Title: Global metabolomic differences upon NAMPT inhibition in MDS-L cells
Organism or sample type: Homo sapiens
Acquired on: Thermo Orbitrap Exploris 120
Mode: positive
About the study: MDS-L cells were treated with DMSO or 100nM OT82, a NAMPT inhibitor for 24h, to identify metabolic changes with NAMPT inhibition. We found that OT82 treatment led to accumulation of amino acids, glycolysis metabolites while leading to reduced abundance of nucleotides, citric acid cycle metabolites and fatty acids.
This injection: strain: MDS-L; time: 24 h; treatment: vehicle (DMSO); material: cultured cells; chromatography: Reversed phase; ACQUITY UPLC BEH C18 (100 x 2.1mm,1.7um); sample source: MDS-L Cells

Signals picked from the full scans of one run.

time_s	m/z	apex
151	409.383	5.7e4
151	586.453	8.7e4
151	546.400	7.8e4
151	551.356	7.6e4
151	591.408	6.8e4
151	624.848	5.9e4
151	906.826	4.5e4
151	575.886	2.8e4
151	502.374	4.7e4
151	320.864	4.6e4
151	659.476	2.8e4
151	703.867	2.7e4
151	523.246	1.9e5
151	463.303	1.2e5
151	542.427	1.0e5
151	502.317	8.7e4
151	547.382	7.6e4
151	578.348	4.5e4
151	442.353	4.3e4
151	722.555	4.1e4
151	458.348	3.7e4
151	486.379	3.6e4
151	485.290	3.5e4
151	553.873	3.0e4
152	99.055	3.0e5
152	83.061	1.9e5
152	123.079	9.7e4
152	419.277	8.2e4
152	503.356	7.5e4
152	190.135	6.4e4
152	498.400	8.2e4
152	111.092	5.7e4
152	358.295	3.0e4
152	363.251	3.8e5
152	375.251	6.7e4
152	386.327	5.0e4
152	398.327	4.0e4
153	460.270	1.4e5
153	459.330	1.2e5
153	454.374	6.5e4
153	531.860	4.4e4
153	567.892	4.1e4
153	415.303	1.4e5
153	443.241	5.8e4
153	509.847	5.8e4
153	801.553	4.0e4
153	529.382	2.8e4
153	410.348	4.4e4
153	111.092	4.1e4
153	485.113	4.1e5
153	371.277	1.6e5
153	121.966	1.4e5
153	534.275	8.2e4
153	487.834	6.1e4
153	485.356	5.4e4
153	463.131	4.7e4
153	394.353	4.6e4
153	366.321	4.5e4
153	511.199	4.5e4
153	501.087	4.4e4
153	490.311	3.4e4
153	507.369	3.3e4
153	214.217	3.1e4
153	548.314	3.1e4
154	684.203	4.6e4
154	463.343	4.1e4
154	438.197	2.9e4
154	480.157	2.8e4
154	327.251	2.1e5
154	350.327	1.0e5
154	468.298	4.3e4
154	822.483	4.1e4
154	322.295	3.2e4
154	465.821	8.0e4
154	283.224	6.4e4
154	399.214	3.0e4
154	194.118	2.6e4
155	443.807	7.5e4
155	446.285	5.1e4
155	383.101	2.8e4
155	688.521	8.9e4
155	692.835	5.5e4
155	311.219	3.3e4
155	524.275	3.2e4
156	83.061	3.3e5
156	702.864	1.8e5
156	838.839	9.7e4
156	111.092	9.5e4
156	97.076	7.3e4
156	424.272	6.2e4
156	421.794	5.2e4
156	140.068	4.6e4
156	760.823	4.1e4
156	113.071	4.0e5
156	99.055	4.0e5
156	770.851	1.0e5
156	649.450	8.8e4
156	107.061	4.4e4
156	95.061	4.0e4
156	644.495	1.5e5
156	378.322	3.6e4
156	600.469	2.2e5
156	110.522	6.7e4
157	605.424	1.7e5
157	700.314	4.3e5
157	710.395	1.0e5
157	675.262	7.7e4
157	502.293	5.4e4
157	931.237	5.2e4
157	696.343	4.5e4
157	407.656	4.3e4
157	737.503	3.4e4
157	727.275	4.3e5
157	556.442	3.9e5
157	561.398	3.7e5
157	795.263	1.5e5
157	863.250	1.1e5
157	974.959	1.0e5
157	680.348	5.1e4
157	584.474	4.9e4
157	628.500	3.0e4
157	111.020	1.6e5
157	202.135	1.2e5
157	540.447	1.0e5
157	693.477	5.4e4
158	110.522	5.7e4
158	99.055	4.7e5
158	123.079	1.6e5
158	496.421	2.3e5
158	179.093	5.2e4
158	195.123	3.1e4
159	452.395	2.6e5
159	548.301	2.3e5
159	407.337	2.8e4
159	531.275	1.5e5
159	569.230	1.1e5
159	604.364	3.7e4
159	574.317	3.0e4
159	363.311	1.3e5
159	151.096	3.3e4
160	407.277	3.7e4
160	427.246	1.6e5
160	450.322	1.1e5
160	161.082	5.5e4
160	149.082	3.3e4
160	82.053	2.9e4
160	364.342	4.4e5
160	87.092	4.0e5
160	128.118	3.3e5
160	111.092	1.9e5
160	101.071	1.7e5
160	97.076	1.7e5
160	163.098	1.2e5
160	113.108	1.2e5
160	153.113	8.8e4
160	95.061	7.5e4
160	155.129	6.0e4
160	70.065	6.0e4
160	108.068	5.2e4
160	125.090	5.1e4
160	169.145	3.6e4
160	74.060	3.5e4
160	336.311	1.2e5
161	838.839	9.9e4
161	553.390	3.6e4
161	828.810	3.5e4
161	494.842	3.4e4
161	514.876	2.6e4
161	855.207	4.4e4
161	755.540	2.7e4
161	99.055	1.9e5
161	83.061	1.8e5
161	111.092	5.5e4
161	97.076	4.0e4
161	472.828	3.8e4
162	429.261	4.9e4
162	453.293	2.7e4
162	111.020	1.6e5
162	450.815	3.4e4
163	319.284	4.3e4
163	431.280	2.7e4
163	428.802	2.6e4
163	746.568	3.4e4
164	297.240	1.9e5
164	702.537	5.9e4
164	83.061	4.3e5
164	99.055	4.1e5
164	111.092	8.8e4
164	95.061	4.7e4
164	707.492	3.7e4
164	376.319	3.6e4
164	147.984	9.2e4
164	105.954	4.4e4
164	658.511	1.2e5
164	427.246	8.6e4
164	663.466	8.5e4
164	450.322	5.9e4
164	407.277	3.1e4
165	103.956	9.4e4
165	110.522	5.2e4
165	614.484	2.5e5
165	70.065	5.6e4
166	619.440	1.6e5
166	576.417	7.7e4
166	598.489	3.0e4
166	123.079	1.5e5
166	111.092	1.0e5
166	125.090	4.4e4
166	101.108	3.0e4
166	100.040	2.9e4
166	131.082	2.7e4
166	570.458	3.3e5
166	374.303	6.7e4
167	526.432	4.7e5
167	575.413	2.4e5
167	576.332	1.0e5
167	123.964	9.5e4
167	553.257	8.2e4
167	338.342	3.6e5
167	531.387	3.2e5
167	510.437	1.4e5
167	554.463	5.9e4
168	466.410	2.3e5
168	377.326	1.3e5
168	489.367	4.0e4
168	195.123	3.6e4
168	425.287	8.7e4
168	448.363	4.5e4
168	350.327	2.4e5
168	333.300	6.9e4
169	151.096	4.9e4
169	311.256	2.2e5
169	121.966	1.7e5
169	111.020	1.6e5
169	401.314	4.3e4
169	101.035	4.8e4
170	110.522	4.6e4
170	149.082	3.3e4
170	554.176	1.1e5
170	575.106	7.3e4
170	429.261	3.5e4
170	582.208	1.7e5
170	371.101	3.9e4
170	450.379	2.9e4
171	87.092	3.4e5
171	140.082	1.8e5
171	123.079	1.4e5
171	111.092	1.3e5
171	97.076	1.3e5
171	163.098	1.2e5
171	110.071	1.1e5
171	95.061	8.5e4
171	122.071	7.6e4
171	107.061	6.8e4
171	96.068	6.5e4
171	136.087	4.5e4
171	101.108	3.4e4
171	114.074	3.1e4
172	460.415	6.5e4
172	151.098	3.0e4
173	83.061	4.2e5
173	87.092	3.4e5
173	128.118	3.1e5
173	488.447	2.0e5
173	126.103	1.8e5
173	111.092	1.4e5
173	112.087	1.2e5
173	98.071	9.3e4
173	113.107	9.3e4
173	153.113	8.0e4
173	95.061	7.2e4
173	138.103	5.0e4
173	155.129	4.4e4
173	140.118	4.3e4
173	125.107	4.2e4
173	425.378	3.6e4
173	148.087	3.6e4
173	129.066	2.7e4
173	138.066	2.6e4
173	111.020	1.5e5
173	179.093	7.6e4
173	202.109	3.5e4
173	465.370	1.7e5
173	140.068	6.1e4
173	502.293	5.0e4
173	524.275	3.3e4
176	83.061	4.6e5
176	87.092	2.2e5
176	140.082	1.5e5
176	110.071	8.3e4
176	96.068	6.1e4
176	107.061	5.6e4
176	131.082	4.1e4
176	628.500	5.7e4
176	672.526	3.1e4
176	633.455	4.0e4
176	584.474	1.1e5
176	589.429	7.2e4
177	540.447	1.8e5
177	111.092	1.6e5
177	545.403	1.2e5
177	682.400	6.1e4
177	110.522	4.7e4
177	125.107	4.3e4
177	154.134	3.1e4
177	151.098	3.1e4
177	152.118	2.7e4
177	142.134	2.6e4
178	659.325	5.0e4
178	135.079	2.9e4
178	256.263	2.6e4
178	501.377	2.0e5
178	145.170	1.3e5
178	524.452	4.4e4
178	496.421	1.5e5
178	480.426	5.5e4
179	87.092	3.6e5
179	128.118	3.1e5
179	123.079	2.0e5
179	126.103	1.8e5
179	112.087	1.2e5
179	97.076	1.1e5
179	113.107	1.1e5
179	107.061	9.6e4
179	153.113	8.6e4
179	95.061	8.1e4
179	96.068	7.3e4
179	108.068	7.0e4
179	155.129	6.3e4
179	138.103	5.3e4
179	167.129	5.0e4
179	140.118	4.8e4
179	82.053	3.7e4
179	453.398	3.4e4
179	109.076	3.3e4
179	181.145	3.2e4
179	179.129	2.8e4
179	138.066	2.7e4
179	457.350	3.7e5
179	413.324	3.7e5
179	140.082	1.9e5
179	408.369	1.7e5
179	436.400	1.6e5
179	163.098	1.3e5
179	110.071	8.5e4
179	122.071	7.2e4
179	179.093	6.3e4
179	101.035	4.6e4
179	136.087	4.3e4
179	110.522	4.2e4
179	169.145	4.1e4
179	149.082	4.0e4
179	161.082	3.9e4
179	148.087	3.4e4
179	391.342	3.1e4
179	160.074	2.7e4
180	672.526	2.8e4
180	369.298	4.1e5
180	392.374	2.4e5
180	364.342	8.8e4
180	633.455	2.8e4
181	452.395	1.3e5
181	325.271	1.1e5
181	145.170	1.5e5
181	81.053	9.1e4
182	103.956	8.0e4
182	121.966	1.5e5
182	83.061	3.2e5
182	111.092	7.8e4
182	176.106	3.8e4
183	99.055	3.5e5
183	669.227	2.7e4
183	659.288	9.7e4
183	700.314	7.8e4
183	110.522	4.6e4
183	682.364	7.2e4
184	668.227	6.1e4
184	647.148	6.5e4
185	642.192	5.1e4
185	83.061	4.7e5
185	87.092	3.3e5
185	408.309	1.8e5
185	123.079	1.8e5
185	126.103	1.7e5
185	111.092	1.2e5
185	112.087	1.0e5
185	97.076	8.9e4
185	113.107	8.9e4
185	95.061	7.6e4
185	431.384	7.1e4
185	107.061	6.7e4
185	641.196	6.6e4
185	125.090	4.2e4
185	228.196	4.0e4
185	661.125	3.2e4
185	645.151	1.6e5
185	226.180	4.3e4
186	80.037	2.7e5
186	376.319	5.0e4
186	99.055	4.7e5
